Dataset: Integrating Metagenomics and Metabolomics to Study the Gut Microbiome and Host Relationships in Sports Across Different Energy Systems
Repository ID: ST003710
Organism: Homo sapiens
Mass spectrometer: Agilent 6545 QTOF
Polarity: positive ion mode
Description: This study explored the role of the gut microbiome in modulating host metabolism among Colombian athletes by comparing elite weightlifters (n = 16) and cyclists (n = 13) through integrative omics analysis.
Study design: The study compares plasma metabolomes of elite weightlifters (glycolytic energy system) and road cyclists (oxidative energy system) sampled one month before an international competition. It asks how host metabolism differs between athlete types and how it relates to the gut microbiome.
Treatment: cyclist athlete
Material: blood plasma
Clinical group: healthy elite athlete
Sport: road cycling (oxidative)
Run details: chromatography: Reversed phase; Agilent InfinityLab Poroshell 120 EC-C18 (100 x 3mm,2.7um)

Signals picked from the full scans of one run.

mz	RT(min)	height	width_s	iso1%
84.938	0.51	1.8e3	3	-
118.943	0.51	1.6e3	3	-
230.890	0.53	2.8e3	3	-
60.996	0.53	2.5e3	3	-
959.967	0.55	6.8e3	5	-
672.777	0.56	1.6e3	5	-
280.092	0.58	5.1e3	3	-
207.014	0.60	8.4e3	4	-
761.044	0.61	5.3e3	5	-
175.119	0.61	3.6e3	5	-
269.048	0.61	3.1e3	4	-
389.973	0.63	2.6e3	5	-
225.085	0.63	2.4e3	5	-
138.054	0.63	1.8e3	5	-
405.948	0.63	1.8e3	5	-
85.028	0.64	6.1e3	4	-
142.086	0.64	5.6e3	3	-
98.097	0.64	4.6e3	4	-
682.064	0.64	4.5e3	4	-
485.358	0.64	3.9e3	3	-
145.050	0.64	3.2e3	3	-
367.991	0.64	3.0e3	5	-
101.059	0.64	2.9e3	5	-
698.036	0.64	2.9e3	5	-
271.089	0.64	2.3e3	5	-
258.111	0.64	2.3e3	4	-
264.988	0.64	2.2e3	5	-
141.041	0.64	2.1e3	3	-
123.056	0.64	1.3e3	4	-
136.076	0.66	7.4e3	4	-
123.044	0.66	6.4e3	5	-
88.039	0.66	5.7e3	10	-
915.228	0.66	5.0e3	6	36
133.091	0.66	4.3e3	10	-
990.127	0.66	3.9e3	5	-
119.049	0.66	3.6e3	4	-
142.050	0.66	3.2e3	11	-
923.219	0.66	2.9e3	4	-
100.039	0.66	2.4e3	5	-
133.101	0.66	2.4e3	9	-
143.082	0.66	2.3e3	14	-
162.089	0.66	2.0e3	8	-
158.045	0.66	1.8e3	8	-
676.054	0.68	7.8e3	7	37
116.071	0.68	7.5e3	10	-
188.079	0.68	6.4e3	11	-
928.195	0.68	4.5e3	7	33
130.050	0.68	4.3e3	8	-
146.045	0.68	3.5e3	8	-
607.161	0.68	3.4e3	7	-
203.103	0.68	2.9e3	7	-
324.002	0.68	2.6e3	6	-
287.055	0.68	2.6e3	9	-
60.044	0.68	2.1e3	6	-
636.105	0.68	2.0e3	9	47
383.965	0.68	1.9e3	7	24
899.254	0.68	1.7e3	5	38
115.079	0.68	1.6e3	9	-
939.190	0.68	1.4e3	5	-
115.088	0.68	1.3e3	8	-
1006.095	0.68	1.3e3	6	-
130.073	0.68	1.2e3	19	-
901.237	0.69	8.2e3	8	35
294.134	0.69	7.2e3	11	-
134.045	0.69	6.4e3	10	-
104.071	0.69	6.1e3	11	-
86.078	0.69	4.7e3	10	-
609.148	0.69	4.3e3	6	-
129.066	0.69	3.0e3	8	-
351.013	0.69	1.3e3	12	-
187.072	0.71	8.0e3	17	-
235.093	0.71	6.9e3	16	14
983.103	0.71	4.7e3	9	-
112.100	0.71	4.4e3	28	-
349.018	0.71	2.6e3	15	-
872.185	0.71	2.4e3	8	43
86.086	0.71	2.1e3	10	-
142.073	0.71	1.6e3	5	-
231.055	0.71	1.4e3	18	-
760.036	0.71	1.2e3	12	-
102.065	0.73	3.1e3	12	-
662.060	0.73	1.9e3	7	-
136.931	0.73	1.5e3	12	-
289.061	0.73	1.5e3	18	-
189.087	0.74	3.7e3	19	-
163.069	0.74	1.6e3	3	-
98.984	0.76	5.8e3	15	-
984.107	0.76	3.7e3	13	36
229.999	0.76	1.8e3	12	-
111.092	0.76	1.8e3	8	-
116.059	0.76	1.7e3	11	-
342.016	0.76	1.5e3	15	-
258.030	0.76	1.3e3	32	-
98.097	0.78	3.7e3	4	-
691.013	0.78	2.8e3	18	-
141.066	0.78	2.3e3	18	-
300.025	0.78	1.7e3	12	-
171.021	0.78	1.6e3	17	-
133.008	0.79	7.6e3	4	-
224.129	0.79	7.5e3	5	-
114.997	0.79	6.8e3	4	-
142.086	0.79	6.5e3	4	-
243.006	0.79	5.1e3	25	-
85.029	0.79	4.9e3	6	-
150.078	0.79	4.4e3	3	-
96.019	0.79	3.6e3	3	-
262.128	0.79	2.7e3	3	-
99.092	0.79	2.5e3	10	-
238.075	0.79	2.4e3	4	-
206.048	0.79	2.2e3	6	-
145.050	0.79	2.1e3	4	-
284.080	0.79	2.1e3	3	-
199.016	0.79	2.0e3	7	-
205.029	0.79	2.0e3	6	-
130.087	0.79	1.9e3	3	-
70.065	0.79	1.8e3	14	-
119.035	0.79	1.7e3	3	-
150.057	0.79	1.5e3	7	-
241.155	0.81	5.3e3	11	-
111.008	0.81	2.9e3	5	-
100.076	0.81	1.8e3	6	-
344.014	0.81	1.7e3	13	-
118.065	0.83	8.3e3	4	-
103.055	0.83	6.6e3	4	-
182.082	0.83	6.1e3	4	-
109.065	0.83	6.0e3	4	-
527.084	0.83	5.6e3	5	31
137.060	0.83	5.2e3	4	-
108.081	0.83	4.2e3	4	-
819.173	0.83	4.0e3	4	-
165.068	0.83	2.7e3	4	-
105.045	0.83	2.6e3	5	-
91.055	0.83	2.1e3	4	-
174.077	0.83	1.9e3	4	-
107.060	0.83	1.6e3	3	-
137.101	0.83	1.4e3	4	-
118.097	0.83	1.3e3	14	-
90.903	0.84	1.7e3	29	-
307.114	0.84	1.3e3	7	-
111.055	0.84	1.2e3	11	-
114.076	0.86	6.5e3	23	-
174.009	0.86	2.1e3	34	-
113.107	0.86	1.9e3	16	-
647.021	0.86	1.2e3	36	-
97.076	0.88	2.5e3	7	-
136.039	0.89	8.2e3	5	-
154.050	0.89	5.9e3	4	-
108.045	0.89	3.9e3	5	-
692.019	0.89	3.5e3	32	-
276.145	0.91	5.1e3	5	-
110.060	0.91	2.8e3	5	-
257.113	0.93	2.4e3	6	-
247.109	0.93	2.3e3	15	-
477.105	0.94	7.2e3	6	18
86.097	0.94	2.2e3	5	-
317.115	0.94	1.8e3	5	-
348.020	0.94	1.8e3	17	-
769.194	0.94	1.6e3	6	-
448.152	0.94	1.4e3	5	-
142.087	0.96	3.5e3	7	-
84.961	0.96	1.3e3	18	-
159.066	0.99	2.9e3	6	-
85.029	1.01	2.4e3	6	-
144.102	1.01	1.8e3	7	-
693.022	1.01	1.5e3	40	-
135.006	1.02	1.6e3	6	-
188.078	1.02	1.5e3	22	-
166.072	1.04	3.5e3	6	-
293.130	1.09	7.7e3	14	-
115.979	1.09	1.3e3	7	-
157.006	1.11	2.3e3	35	-
158.962	1.12	1.3e3	31	-
117.935	1.14	1.6e3	6	-
151.061	1.16	4.4e3	8	-
294.155	1.17	1.6e3	7	-
170.914	1.19	1.6e3	53	-
87.925	1.19	1.3e3	12	-
102.947	1.19	1.2e3	17	-
60.987	1.22	6.9e3	30	-
203.103	1.22	1.2e3	5	-
276.144	1.24	2.1e3	8	31
93.984	1.24	1.7e3	20	-
97.008	1.24	1.4e3	5	-
367.151	1.27	1.5e3	6	-
75.974	1.27	1.4e3	6	-
88.932	1.29	7.1e3	33	-
240.102	1.31	1.4e3	7	-
247.108	1.32	1.3e3	7	-
132.087	1.34	6.1e3	32	-
146.060	1.34	5.4e3	6	-
136.076	1.34	5.1e3	6	-
120.045	1.34	3.6e3	7	-
192.066	1.34	1.8e3	7	-
174.055	1.34	1.4e3	6	-
117.057	1.35	2.8e3	6	-
209.092	1.35	2.1e3	6	-
121.105	1.37	5.7e3	6	-
121.064	1.37	3.7e3	9	-
118.097	1.37	1.5e3	31	-
131.049	1.39	7.7e3	6	-
